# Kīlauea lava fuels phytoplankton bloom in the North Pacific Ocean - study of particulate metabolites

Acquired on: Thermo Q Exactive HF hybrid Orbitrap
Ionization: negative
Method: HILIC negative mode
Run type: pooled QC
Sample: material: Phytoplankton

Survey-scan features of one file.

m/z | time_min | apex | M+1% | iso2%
277.1813 | 1.61 | 1.6e5 | - | -
236.1055 | 1.61 | 1.2e5 | - | -
247.1705 | 1.61 | 1.1e5 | - | -
221.1545 | 1.61 | 1.1e5 | - | -
220.1469 | 1.61 | 8.6e4 | - | -
333.2078 | 1.63 | 1.6e5 | - | -
267.1971 | 1.63 | 1.1e5 | - | -
338.2389 | 1.63 | 8.2e4 | - | -
60.8694 | 1.65 | 3.2e5 | - | -
199.1699 | 1.65 | 2.9e5 | - | -
269.2124 | 1.65 | 7.6e4 | - | -
214.0803 | 1.66 | 3.0e5 | - | -
249.1500 | 1.66 | 1.0e5 | - | -
428.8374 | 1.66 | 7.9e4 | - | -
401.0887 | 1.68 | 1.8e5 | - | -
253.1810 | 1.68 | 1.8e5 | - | -
241.1810 | 1.68 | 1.1e5 | - | -
112.9846 | 1.68 | 7.7e4 | - | -
162.9817 | 1.69 | 1.5e5 | - | -
118.9916 | 1.69 | 1.4e5 | - | -
185.1544 | 1.69 | 1.3e5 | - | -
283.6294 | 1.69 | 9.1e4 | - | -
151.0393 | 1.69 | 8.5e4 | - | -
60.9571 | 1.71 | 1.8e5 | - | -
311.1870 | 1.71 | 1.5e5 | - | -
86.0236 | 1.71 | 8.0e4 | - | -
214.0803 | 1.72 | 3.0e5 | - | -
107.0353 | 1.72 | 2.5e5 | - | -
186.1544 | 1.72 | 2.3e5 | - | -
209.1545 | 1.72 | 1.5e5 | - | -
253.1449 | 1.74 | 1.7e5 | - | -
98.0236 | 1.74 | 8.1e4 | - | -
173.1177 | 1.75 | 2.9e5 | - | -
165.0401 | 1.75 | 1.4e5 | - | -
285.2077 | 1.75 | 1.0e5 | - | -
211.2818 | 1.75 | 8.5e4 | - | -
212.8726 | 1.75 | 8.5e4 | - | -
82.9530 | 1.75 | 6.9e4 | - | -
338.9101 | 1.77 | 9.2e4 | - | -
187.1335 | 1.77 | 7.6e4 | - | -
199.1336 | 1.79 | 9.4e4 | - | -
60.9736 | 1.79 | 8.8e4 | - | -
148.1123 | 1.79 | 7.5e4 | - | -
60.9566 | 1.80 | 2.1e5 | - | -
72.9920 | 1.80 | 9.5e4 | - | -
63.9996 | 1.80 | 8.6e4 | - | -
213.1495 | 1.80 | 8.3e4 | - | -
227.7805 | 1.82 | 1.3e5 | - | -
92.0495 | 1.82 | 1.2e5 | - | -
132.8671 | 1.82 | 7.0e4 | - | -
177.0916 | 1.83 | 3.0e5 | - | -
329.2339 | 1.83 | 2.3e5 | - | -
305.0824 | 1.83 | 1.3e5 | - | -
125.8992 | 1.83 | 1.1e5 | - | -
60.9667 | 1.86 | 2.5e5 | - | -
61.0181 | 1.86 | 2.4e5 | - | -
479.7912 | 1.86 | 1.4e5 | - | -
89.0233 | 1.88 | 9.4e4 | - | -
206.1629 | 1.88 | 7.0e4 | - | -
328.0171 | 1.90 | 9.7e4 | - | -
87.0076 | 1.94 | 8.1e4 | - | -
185.1178 | 1.94 | 7.6e4 | - | -
163.0758 | 1.94 | 6.3e4 | - | -
60.9568 | 1.96 | 2.1e5 | - | -
111.0441 | 1.96 | 5.3e4 | - | -
176.8428 | 1.99 | 2.1e5 | - | -
183.1023 | 1.99 | 1.0e5 | - | -
165.0186 | 1.99 | 9.9e4 | - | -
214.0812 | 2.00 | 2.8e5 | - | -
178.8427 | 2.00 | 1.9e5 | - | -
180.8396 | 2.00 | 1.5e5 | - | -
222.7912 | 2.00 | 1.2e5 | - | -
148.1125 | 2.00 | 8.4e4 | - | -
243.1714 | 2.00 | 8.4e4 | - | -
184.0070 | 2.00 | 7.9e4 | - | -
143.9148 | 2.00 | 6.1e4 | - | -
158.9112 | 2.02 | 2.4e5 | - | -
61.0271 | 2.02 | 2.1e5 | - | -
60.9474 | 2.02 | 1.8e5 | - | -
79.9561 | 2.02 | 5.5e4 | - | -
185.0274 | 2.04 | 1.3e5 | - | -
201.1493 | 2.04 | 9.3e4 | - | -
171.1021 | 2.05 | 2.6e5 | - | -
61.0359 | 2.05 | 1.7e5 | - | -
78.9657 | 2.05 | 1.2e5 | - | -
145.0862 | 2.05 | 1.2e5 | - | -
60.9782 | 2.05 | 1.1e5 | - | -
115.0390 | 2.05 | 8.5e4 | - | -
60.9671 | 2.08 | 2.8e5 | - | -
355.0988 | 2.08 | 1.1e5 | - | -
366.0360 | 2.08 | 9.0e4 | - | -
426.8394 | 2.10 | 1.0e5 | - | -
112.9846 | 2.10 | 9.6e4 | - | -
273.0762 | 2.10 | 7.1e4 | - | -
107.9332 | 2.10 | 6.5e4 | - | -
60.9668 | 2.11 | 3.0e5 | - | -
107.0492 | 2.11 | 1.2e5 | - | -
346.8726 | 2.11 | 8.7e4 | - | -
226.1086 | 2.11 | 7.4e4 | - | -
311.1694 | 2.13 | 8.4e4 | - | -
60.9739 | 2.16 | 1.3e5 | - | -
98.0237 | 2.16 | 1.0e5 | - | -
101.0233 | 2.16 | 1.0e5 | - | -
212.8725 | 2.16 | 8.4e4 | - | -
232.9247 | 2.16 | 7.9e4 | - | -
187.1336 | 2.18 | 1.2e5 | - | -
112.9982 | 2.18 | 7.2e4 | - | -
138.0188 | 2.19 | 1.6e5 | - | -
109.0397 | 2.19 | 1.3e5 | - | -
137.0236 | 2.19 | 1.1e5 | - | -
180.0331 | 2.21 | 2.7e5 | - | -
228.1605 | 2.21 | 1.5e5 | - | -
154.0866 | 2.22 | 1.5e5 | - | -
238.1088 | 2.22 | 9.2e4 | - | -
129.0548 | 2.22 | 7.8e4 | - | -
183.1023 | 2.22 | 7.8e4 | - | -
170.0817 | 2.22 | 5.5e4 | - | -
93.0002 | 2.24 | 3.2e5 | - | -
60.9568 | 2.24 | 2.0e5 | - | -
72.9920 | 2.24 | 9.6e4 | - | -
163.0757 | 2.24 | 9.0e4 | - | -
157.0863 | 2.25 | 1.6e5 | - | -
201.0768 | 2.25 | 6.7e4 | - | -
135.0442 | 2.27 | 2.2e5 | - | -
199.0973 | 2.27 | 1.1e5 | - | -
87.0076 | 2.28 | 7.7e4 | - | -
61.0267 | 2.30 | 1.8e5 | - | -
234.8723 | 2.32 | 1.8e5 | - | -
226.1085 | 2.32 | 1.2e5 | - | -
236.8706 | 2.32 | 1.2e5 | - | -
239.8711 | 2.32 | 1.1e5 | - | -
238.8702 | 2.33 | 2.5e5 | - | -
74.9926 | 2.33 | 1.9e5 | - | -
237.8714 | 2.33 | 1.9e5 | - | -
256.0863 | 2.33 | 1.2e5 | - | -
240.8709 | 2.35 | 3.2e5 | - | -
242.8733 | 2.35 | 1.0e5 | - | -
233.1547 | 2.35 | 1.0e5 | - | -
98.0237 | 2.35 | 8.2e4 | - | -
214.0803 | 2.36 | 3.1e5 | - | -
209.0454 | 2.36 | 2.1e5 | - | -
115.0391 | 2.36 | 9.6e4 | - | -
124.9905 | 2.36 | 6.7e4 | - | -
141.0007 | 2.38 | 2.1e5 | - | -
60.9475 | 2.38 | 1.7e5 | - | -
156.9430 | 2.38 | 7.6e4 | - | -
60.9568 | 2.40 | 2.0e5 | - | -
258.0990 | 2.40 | 5.6e4 | - | -
90.9702 | 2.41 | 3.1e5 | - | -
96.9764 | 2.41 | 2.7e5 | - | -
169.0081 | 2.41 | 1.2e5 | - | -
128.0343 | 2.41 | 6.3e4 | - | -
61.0270 | 2.43 | 1.8e5 | - | -
164.0347 | 2.43 | 1.2e5 | - | -
167.0570 | 2.44 | 2.9e5 | - | -
227.7676 | 2.47 | 1.2e5 | - | -
102.0550 | 2.47 | 1.1e5 | - | -
79.9562 | 2.47 | 8.7e4 | - | -
196.9032 | 2.47 | 7.6e4 | - | -
61.0092 | 2.49 | 9.9e4 | - | -
135.0290 | 2.49 | 9.4e4 | - | -
212.8726 | 2.49 | 6.5e4 | - | -
174.9543 | 2.50 | 9.2e4 | - | -
117.0910 | 2.50 | 8.7e4 | - | -
61.0359 | 2.54 | 1.2e5 | - | -
268.0716 | 2.54 | 1.0e5 | - | -
151.0393 | 2.54 | 8.5e4 | - | -
211.2818 | 2.54 | 7.3e4 | - | -
148.1124 | 2.54 | 7.0e4 | - | -
258.0989 | 2.55 | 9.5e4 | - | -
311.1690 | 2.55 | 5.6e4 | - | -
107.0493 | 2.58 | 8.9e4 | - | -
203.8688 | 2.58 | 8.3e4 | - | -
192.9110 | 2.58 | 7.9e4 | - | -
112.9846 | 2.58 | 7.9e4 | - | -
77.9685 | 2.62 | 1.1e5 | - | -
129.0912 | 2.62 | 9.0e4 | - | -
63.9996 | 2.62 | 8.8e4 | - | -
366.0359 | 2.62 | 6.2e4 | - | -
227.7696 | 2.63 | 1.4e5 | - | -
107.0352 | 2.63 | 1.2e5 | - | -
273.0767 | 2.63 | 7.6e4 | - | -
355.0986 | 2.65 | 1.1e5 | - | -
60.9743 | 2.65 | 1.1e5 | - | -
112.9982 | 2.66 | 9.6e4 | - | -
156.9431 | 2.66 | 5.9e4 | - | -
60.9671 | 2.68 | 2.8e5 | - | -
87.0076 | 2.68 | 8.1e4 | - | -
280.2651 | 2.69 | 1.1e5 | - | -
89.0233 | 2.69 | 1.0e5 | - | -
265.1484 | 2.69 | 8.9e4 | - | -
109.0397 | 2.69 | 7.3e4 | - | -
155.9462 | 2.71 | 1.0e5 | - | -
206.0466 | 2.73 | 1.6e5 | - | -
232.9249 | 2.76 | 1.1e5 | - | -
61.0091 | 2.77 | 1.1e5 | - | -
249.9704 | 2.79 | 2.3e5 | - | -
60.9671 | 2.82 | 2.7e5 | - | -
61.0270 | 2.82 | 2.4e5 | - | -
176.8429 | 2.82 | 7.7e4 | - | -
377.1429 | 2.84 | 1.8e5 | - | -
61.0361 | 2.87 | 9.3e4 | - | -
129.0911 | 2.87 | 8.7e4 | - | -
184.0069 | 2.88 | 7.4e4 | - | -
132.0558 | 2.90 | 1.6e5 | - | -
84.0079 | 2.90 | 1.0e5 | - | -
60.9735 | 2.90 | 8.8e4 | - | -
86.0236 | 2.90 | 8.5e4 | - | -
101.0233 | 2.90 | 6.8e4 | - | -
107.0353 | 2.91 | 3.0e5 | - | -
120.0557 | 2.91 | 1.3e5 | - | -
152.0346 | 2.93 | 1.1e5 | - | -
186.1132 | 2.94 | 9.2e4 | - | -
121.0285 | 2.98 | 3.0e5 | - | -
250.1452 | 2.98 | 8.9e4 | - | -
125.0347 | 2.99 | 1.3e5 | - | -
143.9147 | 2.99 | 8.2e4 | - | -
214.0803 | 3.01 | 2.8e5 | - | -
60.9670 | 3.02 | 2.9e5 | - | -
238.1089 | 3.02 | 7.6e4 | - | -
112.9846 | 3.02 | 6.4e4 | - | -
236.8708 | 3.04 | 6.4e4 | - | -
562.8752 | 3.05 | 2.5e5 | - | -
419.8373 | 3.05 | 1.3e5 | - | -
340.9083 | 3.05 | 1.1e5 | - | -
196.8664 | 3.07 | 3.0e5 | - | -
207.8651 | 3.07 | 2.2e5 | - | -
107.9331 | 3.07 | 1.6e5 | - | -
296.7987 | 3.07 | 1.5e5 | - | -
127.8964 | 3.07 | 1.2e5 | - | -
130.9303 | 3.07 | 1.1e5 | - | -
301.7681 | 3.07 | 9.3e4 | - | -
101.0233 | 3.07 | 7.0e4 | - | -
292.8024 | 3.08 | 3.0e5 | - | -
294.8002 | 3.08 | 3.0e5 | - | -
430.8358 | 3.08 | 2.5e5 | - | -
346.8724 | 3.08 | 2.4e5 | - | -
61.0271 | 3.08 | 2.0e5 | - | -
517.7703 | 3.08 | 2.0e5 | - | -
649.8097 | 3.08 | 1.3e5 | - | -
651.8078 | 3.08 | 1.2e5 | - | -
232.9249 | 3.08 | 7.0e4 | - | -
126.9863 | 3.08 | 5.9e4 | - | -
117.0184 | 3.08 | 5.4e4 | - | -
125.8992 | 3.10 | 2.7e5 | - | -
214.0811 | 3.10 | 2.6e5 | - | -
437.8031 | 3.10 | 1.9e5 | - | -
303.7661 | 3.10 | 1.7e5 | - | -
348.8702 | 3.10 | 1.7e5 | - | -
417.8392 | 3.10 | 1.6e5 | - | -
60.9741 | 3.10 | 1.5e5 | - | -
515.7725 | 3.10 | 1.4e5 | - | -
134.8642 | 3.10 | 1.3e5 | - | -
61.0094 | 3.10 | 1.1e5 | - | -
285.7999 | 3.10 | 9.4e4 | - | -
169.8490 | 3.10 | 8.4e4 | - | -
526.7363 | 3.10 | 5.4e4 | - | -
216.8303 | 3.11 | 2.0e5 | - | -
435.8052 | 3.11 | 1.5e5 | - | -
60.9734 | 3.11 | 1.1e5 | - | -
305.7641 | 3.11 | 1.1e5 | - | -
79.9562 | 3.11 | 9.1e4 | - | -
439.8005 | 3.11 | 8.9e4 | - | -
227.7645 | 3.13 | 1.2e5 | - | -
366.0359 | 3.13 | 7.6e4 | - | -
132.8670 | 3.14 | 1.2e5 | - | -
61.0098 | 3.14 | 1.1e5 | - | -
328.9063 | 3.14 | 1.0e5 | - | -
96.9838 | 3.16 | 6.2e4 | - | -
60.9798 | 3.18 | 1.2e5 | - | -
87.0076 | 3.18 | 5.6e4 | - | -
129.0548 | 3.18 | 4.9e4 | - | -
140.0096 | 3.21 | 1.2e5 | - | -
240.8709 | 3.24 | 1.3e5 | - | -
206.1630 | 3.24 | 7.6e4 | - | -
411.0902 | 3.25 | 9.4e4 | - | -
209.0455 | 3.25 | 9.1e4 | - | -
281.2491 | 3.25 | 7.5e4 | - | -
134.8937 | 3.27 | 6.8e4 | - | -
208.9345 | 3.29 | 7.3e4 | - | -
117.0910 | 3.29 | 5.6e4 | - | -
109.0397 | 3.30 | 1.1e5 | - | -
382.2760 | 3.32 | 5.5e4 | - | -
182.0124 | 3.35 | 1.4e5 | - | -
238.1089 | 3.37 | 8.1e4 | - | -
184.0071 | 3.38 | 6.2e4 | - | -
227.7632 | 3.40 | 1.4e5 | - | -
156.9430 | 3.40 | 6.7e4 | - | -
273.0770 | 3.40 | 6.0e4 | - | -
112.9846 | 3.41 | 6.2e4 | - | -
61.0269 | 3.43 | 2.1e5 | - | -
340.9083 | 3.45 | 1.0e5 | - | -
134.8938 | 3.45 | 7.1e4 | - | -
107.0353 | 3.46 | 1.6e5 | - | -
126.9521 | 3.46 | 1.1e5 | - | -
98.0237 | 3.46 | 8.7e4 | - | -
211.2819 | 3.46 | 6.5e4 | - | -
154.0867 | 3.48 | 1.5e5 | - | -
61.0088 | 3.48 | 1.3e5 | - | -
61.0032 | 3.49 | 1.5e5 | - | -
227.7669 | 3.49 | 8.8e4 | - | -
126.9041 | 3.52 | 1.6e5 | - | -
196.9036 | 3.52 | 5.4e4 | - | -
60.9475 | 3.54 | 1.9e5 | - | -
84.0079 | 3.54 | 9.4e4 | - | -
196.9102 | 3.55 | 3.0e5 | - | -
107.0492 | 3.55 | 9.0e4 | - | -
206.1630 | 3.55 | 7.0e4 | - | -
60.9670 | 3.57 | 2.5e5 | - | -
143.9148 | 3.57 | 7.4e4 | - | -
117.0911 | 3.57 | 6.7e4 | - | -
265.1485 | 3.60 | 9.4e4 | - | -
184.0070 | 3.60 | 6.4e4 | - | -
158.9112 | 3.62 | 8.2e4 | - | -
115.0391 | 3.63 | 5.9e4 | - | -
235.9537 | 3.65 | 1.1e5 | - | -
133.9909 | 3.65 | 9.3e4 | - | -
129.0912 | 3.65 | 8.6e4 | - | -
61.0099 | 3.66 | 1.2e5 | - | -
127.8964 | 3.66 | 5.0e4 | - | -
238.1089 | 3.68 | 6.9e4 | - | -
222.9698 | 3.68 | 6.7e4 | - | -
129.0548 | 3.69 | 5.6e4 | - | -
169.0692 | 3.71 | 2.4e5 | - | -
156.9429 | 3.71 | 5.7e4 | - | -
60.9746 | 3.72 | 1.1e5 | - | -
111.0190 | 3.74 | 1.9e5 | - | -
293.1766 | 3.76 | 1.9e5 | - | -
174.9542 | 3.76 | 1.0e5 | - | -
366.0358 | 3.76 | 8.8e4 | - | -
194.8683 | 3.76 | 6.4e4 | - | -
74.9925 | 3.77 | 1.3e5 | - | -
60.9577 | 3.79 | 1.4e5 | - | -
136.9904 | 3.79 | 7.0e4 | - | -
226.1085 | 3.80 | 7.6e4 | - | -
155.9462 | 3.80 | 7.5e4 | - | -
87.0077 | 3.80 | 5.5e4 | - | -
210.0594 | 3.82 | 2.8e5 | - | -
92.0495 | 3.82 | 1.2e5 | - | -
283.6297 | 3.82 | 9.1e4 | - | -
61.0359 | 3.83 | 1.5e5 | - | -
61.0086 | 3.83 | 1.2e5 | - | -
60.9672 | 3.85 | 2.3e5 | - | -
72.9919 | 3.85 | 9.2e4 | - | -
135.0291 | 3.85 | 8.8e4 | - | -
233.1547 | 3.86 | 1.1e5 | - | -
89.0233 | 3.86 | 8.9e4 | - | -
78.9657 | 3.86 | 7.5e4 | - | -
128.0343 | 3.86 | 5.6e4 | - | -
125.8992 | 3.88 | 1.3e5 | - | -
93.0447 | 3.88 | 1.1e5 | - | -
137.0348 | 3.90 | 1.5e5 | - | -
79.9562 | 3.90 | 1.1e5 | - | -
112.9846 | 3.91 | 7.3e4 | - | -
227.7599 | 3.93 | 1.4e5 | - | -
146.0239 | 3.93 | 7.6e4 | - | -
96.9838 | 3.96 | 9.1e4 | - | -
132.8670 | 3.96 | 8.2e4 | - | -
366.0359 | 3.96 | 6.6e4 | - | -
235.9538 | 3.97 | 8.9e4 | - | -
135.0290 | 3.97 | 7.8e4 | - | -
151.0395 | 3.97 | 7.5e4 | - | -
235.1214 | 3.99 | 1.4e5 | - | -
60.9620 | 4.00 | 8.5e4 | - | -
107.0352 | 4.02 | 1.2e5 | - | -
281.2490 | 4.02 | 9.2e4 | - | -
60.8695 | 4.04 | 3.1e5 | - | -
82.0399 | 4.04 | 8.1e4 | - | -
60.9741 | 4.07 | 1.6e5 | - | -
61.0085 | 4.07 | 1.2e5 | - | -
250.1453 | 4.07 | 1.1e5 | - | -
186.1133 | 4.07 | 1.0e5 | - | -
214.8325 | 4.07 | 8.0e4 | - | -
98.0237 | 4.07 | 7.3e4 | - | -
61.0043 | 4.08 | 9.9e4 | - | -
366.0358 | 4.08 | 9.4e4 | - | -
176.8428 | 4.10 | 6.3e4 | - | -
212.8345 | 4.11 | 7.1e4 | - | -
192.0525 | 4.11 | 6.3e4 | - | -
141.0007 | 4.14 | 1.8e5 | - | -
112.9847 | 4.14 | 7.1e4 | - | -
140.0709 | 4.14 | 7.0e4 | - | -
156.9431 | 4.18 | 6.5e4 | - | -
325.1847 | 4.19 | 8.4e4 | - | -
61.0117 | 4.21 | 8.7e4 | - | -
60.9739 | 4.22 | 1.4e5 | - | -
61.0091 | 4.22 | 1.4e5 | - | -
235.9539 | 4.22 | 8.2e4 | - | -
112.9706 | 4.22 | 5.1e4 | - | -
83.0240 | 4.24 | 2.2e5 | - | -
109.0397 | 4.24 | 1.5e5 | - | -
60.9475 | 4.24 | 1.4e5 | - | -
228.0702 | 4.24 | 1.0e5 | - | -
411.0905 | 4.24 | 8.4e4 | - | -
238.8702 | 4.24 | 8.1e4 | - | -
101.0233 | 4.24 | 6.6e4 | - | -
148.1123 | 4.25 | 8.0e4 | - | -
107.9332 | 4.25 | 7.3e4 | - | -
250.1451 | 4.27 | 7.7e4 | - | -
186.0066 | 4.28 | 2.9e5 | - | -
